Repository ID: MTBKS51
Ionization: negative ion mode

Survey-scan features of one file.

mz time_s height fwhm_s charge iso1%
747.251 254 2.4e1 4 - -
125.873 254 5.4e0 4 - -
656.212 254 4.1e0 6 - -
102.944 254 1.6e1 3 - -
1075.409 255 1.7e1 4 - -
389.122 255 4.9e1 8 - -
518.162 255 3.9e1 4 1 36
647.076 255 2.9e1 4 - -
778.258 255 1.7e1 7 - -
132.869 255 9.2e0 2 - -
275.030 255 4.1e0 6 - -
682.035 256 2.7e1 4 - -
160.039 256 1.6e1 2 - -
718.011 256 9.0e0 6 - -
693.072 256 5.5e1 4 - -
662.198 256 4.6e1 4 - -
460.140 256 1.7e1 3 - -
161.043 257 2.6e1 3 - -
335.046 257 3.8e1 3 - -
113.023 257 1.7e1 4 - -
667.187 257 1.7e1 3 - -
291.058 257 8.1e0 4 - -
101.023 258 2.8e1 4 - -
1249.312 258 2.0e1 3 - -
1360.351 258 1.7e1 4 - -
103.916 259 1.5e1 4 - -
193.046 259 8.1e0 2 - -
206.970 259 6.1e0 5 - -
172.868 259 7.1e0 6 - -
267.087 260 4.1e1 3 - -
102.948 260 2.3e1 21 - -
193.050 260 1.1e1 3 - -
777.254 261 5.1e1 5 - -
623.158 261 2.3e1 4 - -
100.931 261 9.1e0 4 - -
103.923 261 1.3e1 8 - -
826.261 261 1.2e1 5 - -
739.203 262 4.4e1 5 - -
137.008 262 5.0e1 42 - -
218.870 262 9.8e0 4 - -
115.915 262 8.8e0 3 - -
813.311 263 1.2e1 5 - -
125.871 263 1.0e1 3 - -
480.098 263 4.4e1 4 - -
944.308 263 1.0e1 4 - -
134.989 263 9.1e0 7 - -
697.200 264 4.2e1 3 - -
494.076 264 6.1e0 4 - -
162.888 264 5.1e0 5 - -
123.897 264 4.1e0 4 - -
172.833 264 1.4e1 9 - -
162.980 264 7.9e0 5 - -
262.861 265 7.1e0 4 - -
132.865 265 5.1e0 6 - -
223.065 266 1.4e1 5 - -
285.122 266 4.1e0 3 - -
419.128 266 3.5e1 3 - -
581.185 266 2.7e1 3 - -
173.872 266 9.1e0 4 - -
769.196 266 9.1e0 5 - -
829.306 268 3.6e1 3 - -
634.262 268 1.7e1 3 - -
447.062 268 1.3e1 4 - -
146.938 268 1.0e1 7 - -
117.930 268 8.2e0 9 - -
432.031 268 9.1e0 4 - -
162.891 269 5.1e0 3 - -
543.059 270 5.7e1 5 - -
958.134 270 4.1e1 3 - -
152.894 270 3.5e1 3 - -
980.109 270 3.4e1 3 - -
445.033 270 3.3e1 3 - -
519.022 270 3.1e1 2 - -
383.053 270 2.4e1 3 - -
1013.040 270 2.3e1 3 - -
128.931 270 1.3e1 4 - -
174.825 270 1.0e1 5 - -
103.923 270 1.0e1 4 - -
566.942 270 6.1e0 2 - -
358.027 271 4.6e1 4 - -
977.116 271 3.8e1 4 - -
529.973 271 3.6e1 4 - -
463.052 271 2.7e1 4 - -
154.051 271 2.5e1 3 - -
777.260 271 2.1e1 4 - -
115.922 271 1.7e1 6 - -
565.946 271 1.4e1 4 - -
479.729 271 8.3e0 3 - -
172.831 271 2.5e1 4 - -
560.034 271 1.0e1 5 - -
466.068 272 2.5e1 3 - -
993.086 272 1.7e1 4 - -
135.969 272 9.1e0 3 - -
739.203 272 5.3e1 4 - -
486.110 274 3.0e1 4 - -
127.870 274 7.1e0 6 - -
136.863 275 7.1e0 3 - -
666.033 276 4.1e1 5 - -
779.006 276 7.1e0 4 - -
861.328 277 1.9e1 5 - -
672.077 277 1.6e1 5 - -
703.016 277 1.1e1 5 - -
631.074 277 8.1e0 6 - -
702.021 277 2.6e1 4 - -
640.154 277 1.7e1 4 - -
907.357 277 1.4e1 4 - -
722.045 278 1.6e1 4 - -
668.056 278 1.8e1 4 - -
747.998 278 1.0e1 3 - -
720.035 278 7.1e0 2 - -
975.375 279 5.3e1 4 - -
960.391 279 3.1e1 4 - -
386.114 279 8.6e0 4 - -
117.936 279 8.5e0 5 - -
633.266 279 2.9e1 5 - -
729.234 279 1.3e1 4 - -
777.277 279 1.2e1 5 - -
448.061 279 1.0e1 4 - -
385.117 280 4.9e1 4 - -
537.167 280 1.1e1 4 - -
153.088 280 9.1e0 4 - -
267.080 280 9.1e0 4 - -
555.139 280 6.1e0 4 - -
134.988 280 1.1e1 8 - -
492.101 281 1.2e1 5 - -
134.868 281 8.5e0 6 - -
102.951 281 2.5e1 8 - -
610.091 281 1.2e1 4 - -
162.983 282 8.1e0 5 - -
558.189 282 7.2e0 4 - -
782.291 283 4.6e1 2 - -
170.834 283 1.5e1 12 - -
146.936 283 1.5e1 5 - -
446.048 283 8.5e0 3 - -
646.083 283 8.3e0 3 - -
127.869 284 7.1e0 7 - -
812.279 284 6.1e0 4 - -
178.977 284 6.1e0 6 - -
183.017 284 1.4e1 9 - -
771.193 284 1.4e1 2 - -
225.077 284 7.1e0 2 - -
113.027 284 5.2e0 5 - -
161.044 285 2.4e1 4 - -
816.190 285 9.2e0 6 - -
103.921 286 1.2e1 7 - -
127.874 286 1.2e1 3 - -
820.308 286 5.1e0 4 - -
534.161 287 3.2e1 6 - -
115.921 287 1.2e1 9 - -
433.209 287 7.1e0 5 - -
207.014 287 1.7e1 4 - -
562.061 288 5.7e1 3 1 30
387.167 288 5.6e1 4 - -
542.021 288 1.8e1 3 - -
102.946 288 1.8e1 11 - -
146.937 288 1.5e1 5 - -
544.005 288 1.1e1 3 - -
162.982 288 8.7e0 6 - -
341.104 289 5.4e1 4 - -
390.123 289 1.9e1 4 - -
604.046 289 1.9e1 6 1 61
179.046 289 8.1e0 5 - -
182.855 289 7.1e0 7 - -
579.174 289 5.1e0 3 - -
1375.329 290 1.6e1 4 - -
112.983 291 4.1e0 4 - -
584.655 291 4.1e0 4 - -
155.107 292 3.9e1 3 - -
600.924 292 1.8e1 2 - -
967.306 292 5.1e0 6 - -
389.126 293 5.6e1 4 - -
510.184 293 4.3e1 4 - -
505.125 293 3.4e1 4 - -
801.070 293 2.4e1 4 - -
309.102 294 5.5e1 4 - -
1057.174 294 4.7e1 3 - -
747.053 294 4.7e1 4 - -
422.991 294 3.4e1 4 - -
831.988 294 3.2e1 4 - -
1127.058 294 3.2e1 4 - -
135.041 294 3.2e1 6 - -
716.026 294 3.1e1 4 - -
193.045 294 3.0e1 5 - -
712.121 294 2.7e1 3 - -
1068.148 294 1.6e1 3 - -
121.029 294 1.4e1 5 - -
1133.049 294 9.1e0 3 - -
223.510 294 4.7e1 3 - -
238.051 294 3.4e1 3 - -
446.125 294 3.3e1 5 - -
804.020 294 2.9e1 3 - -
338.065 295 5.9e1 4 - -
740.056 295 5.6e1 4 - -
499.911 295 4.2e1 5 - -
766.023 295 4.1e1 8 - -
134.015 295 3.7e1 4 - -
1041.192 295 3.6e1 4 - -
1076.162 295 3.3e1 3 - -
203.072 295 3.1e1 5 - -
699.113 295 2.7e1 6 1 63
751.074 295 2.2e1 5 - -
153.055 295 2.1e1 5 - -
779.045 295 2.1e1 5 - -
1096.121 295 1.7e1 4 - -
1355.311 295 1.4e1 3 - -
859.000 295 1.4e1 4 - -
475.951 295 1.3e1 7 - -
711.131 295 5.3e1 4 - -
764.049 295 4.1e1 5 1 50
351.015 295 3.7e1 6 - -
170.834 295 3.3e1 9 - -
467.924 295 2.6e1 5 - -
832.991 296 3.5e1 6 - -
807.297 296 2.6e1 4 - -
830.990 296 2.1e1 5 - -
509.917 296 1.6e1 5 - -
168.839 296 1.5e1 8 - -
760.063 296 1.2e1 5 - -
627.030 296 7.1e0 5 - -
150.025 297 1.1e1 3 - -
231.930 298 1.8e1 3 - -
102.949 298 9.1e0 5 - -
494.079 298 7.3e0 3 - -
499.923 298 3.4e1 5 - -
711.140 298 2.9e1 5 - -
738.055 298 2.8e1 3 - -
617.042 298 2.4e1 6 - -
1124.046 298 1.7e1 5 - -
682.155 298 1.0e1 3 - -
757.071 298 9.8e0 5 - -
788.022 298 8.9e0 6 - -
134.019 299 3.8e1 4 - -
1125.056 299 3.6e1 4 - -
745.060 299 3.0e1 3 - -
785.972 299 2.7e1 3 - -
428.972 299 2.3e1 4 - -
135.044 299 2.1e1 3 - -
116.007 299 2.0e1 2 - -
777.070 299 2.0e1 5 - -
307.166 299 1.6e1 3 - -
1096.108 299 1.3e1 2 - -
716.040 299 4.4e1 4 - -
187.940 299 4.2e1 5 - -
143.950 299 3.9e1 3 - -
379.029 299 1.7e1 4 - -
1095.087 299 1.2e1 4 - -
615.036 299 1.0e1 5 - -
350.014 299 1.0e1 3 - -
147.043 300 2.9e1 3 - -
177.916 300 1.0e1 5 - -
1110.056 300 9.1e0 4 - -
711.121 300 2.2e1 6 - -
820.948 300 7.1e0 4 - -
115.919 301 1.5e1 7 - -
699.101 301 1.9e1 5 - -
183.015 301 1.6e1 9 - -
469.208 302 1.4e1 3 - -
877.984 302 5.1e0 5 - -
102.946 303 2.0e1 2 - -
558.038 304 7.1e0 3 - -
498.162 304 2.3e1 3 - -
162.895 304 4.1e0 4 - -
137.006 305 4.5e1 4 - -
178.066 305 1.2e1 4 - -
723.124 305 7.1e0 3 - -
347.178 305 6.1e0 4 - -
733.040 305 1.7e1 5 - -
103.917 305 9.1e0 3 - -
119.049 306 4.8e1 4 1 11
137.009 306 4.7e1 41 - -
163.036 306 1.6e1 9 - -
127.872 306 1.0e1 3 - -
207.029 306 5.2e1 6 - -
115.918 306 1.2e1 3 - -
190.928 306 8.1e0 4 - -
708.109 306 5.1e0 5 - -
401.128 307 2.1e1 4 - -
416.106 307 4.8e1 4 - -
477.075 307 6.1e0 5 - -
118.988 307 5.1e0 8 - -
102.951 308 1.8e1 5 - -
657.091 308 1.8e1 2 - -
563.155 308 1.5e1 4 - -
103.920 308 1.0e1 4 - -
699.130 308 6.5e0 6 - -
877.912 308 6.1e0 3 - -
467.170 308 5.1e0 3 - -
615.205 308 1.7e1 3 - -
610.093 308 1.4e1 5 - -
811.280 308 1.1e1 5 - -
146.935 308 1.0e1 8 - -
178.973 308 9.1e0 9 - -
112.984 308 7.1e0 5 - -
678.142 309 5.5e1 5 - -
257.126 309 2.1e1 4 - -
178.052 309 6.5e0 5 - -
162.841 310 1.0e1 3 - -
122.892 310 5.1e0 4 - -
126.880 310 6.1e0 2 - -
783.319 310 4.1e0 6 - -
127.868 311 7.6e0 6 - -
206.971 312 1.2e1 2 - -
208.044 312 5.3e0 5 - -
730.040 312 3.2e1 5 - -
679.131 312 2.1e1 7 - -
823.297 312 9.1e0 5 - -
702.089 312 5.1e0 5 - -
353.100 313 3.8e1 4 - -
174.823 313 7.5e0 5 - -
103.923 313 1.4e1 6 - -
534.163 313 9.1e0 4 - -
160.843 313 8.1e0 10 - -
183.017 315 1.5e1 8 - -
121.027 315 3.6e1 4 - -
189.015 315 5.1e0 4 - -
381.959 316 1.3e1 4 - -
427.101 317 2.7e1 6 - -
170.833 317 2.6e1 16 - -
515.014 317 1.6e1 4 - -
535.308 317 1.5e1 3 - -
537.324 317 1.5e1 3 - -
134.984 317 1.0e1 6 - -
807.306 317 9.1e0 4 - -
117.933 317 7.0e0 5 - -
791.264 317 6.1e0 6 - -
414.093 317 1.7e1 5 - -
577.003 318 3.5e1 4 - -
455.069 318 4.1e0 4 - -
119.051 318 1.1e1 2 - -
102.949 319 2.5e1 15 - -
874.250 319 4.1e0 4 - -
223.058 319 3.6e1 11 - -
164.040 319 7.1e0 4 - -
115.919 320 1.9e1 15 - -
745.302 320 1.9e1 4 - -
125.874 320 1.1e1 6 - -
134.867 320 1.0e1 5 - -
146.941 320 7.2e0 3 - -
468.163 320 6.1e0 6 - -
168.842 320 1.5e1 7 - -
117.928 320 1.1e1 9 - -
837.316 321 4.1e1 3 - -
759.248 321 2.7e1 9 - -
133.011 321 2.1e1 5 - -
235.088 321 1.8e1 6 - -
439.155 321 2.6e1 4 - -
537.334 322 9.1e0 5 - -
838.307 322 1.5e1 7 - -
822.326 322 1.4e1 4 - -
761.257 322 1.3e1 4 - -
162.982 322 1.2e1 6 - -
427.108 323 2.7e1 6 - -
173.869 323 7.1e0 5 - -
517.131 324 6.0e0 4 - -
223.097 325 2.2e1 2 - -
183.014 325 1.3e1 6 - -
535.320 325 2.2e1 10 - -
730.046 325 1.8e1 6 - -
218.868 325 1.0e1 4 - -
176.848 325 5.1e0 4 - -
563.144 325 4.1e0 4 - -
179.107 326 2.5e1 4 - -
677.133 326 4.9e1 3 - -
134.981 326 7.1e0 5 - -
427.094 327 1.7e1 3 - -
679.128 327 1.4e1 2 - -
100.927 327 7.1e0 3 - -
183.020 328 1.3e1 3 - -
174.881 328 1.2e1 7 - -
145.933 328 1.1e1 8 - -
656.092 328 8.6e0 5 - -
681.364 328 2.3e1 6 - -
102.947 328 2.3e1 7 - -
115.917 328 1.3e1 4 - -
660.243 328 9.1e0 3 - -
519.315 328 7.1e0 3 - -
536.306 328 7.1e0 10 - -
174.826 329 9.1e0 8 - -
141.865 329 5.1e0 6 - -
118.935 329 4.1e0 5 - -
178.977 329 7.1e0 4 - -
102.950 330 2.3e1 5 - -
162.979 330 1.4e1 6 - -
173.870 330 1.1e1 4 - -
677.134 331 3.6e1 7 - -
117.933 331 9.1e0 4 - -
118.990 331 7.5e0 5 - -
730.054 332 1.6e1 4 - -
218.860 332 9.1e0 6 - -
823.305 332 4.1e0 5 - -
101.934 332 4.1e0 4 - -
621.328 333 6.1e0 4 - -
162.983 333 6.1e0 4 - -
257.125 333 1.4e1 5 - -
190.928 333 1.0e1 5 - -
162.837 334 1.0e1 4 - -
823.305 335 4.1e0 5 - -
143.874 335 4.1e0 4 - -
102.946 335 2.0e1 7 - -
161.869 335 6.1e0 4 - -
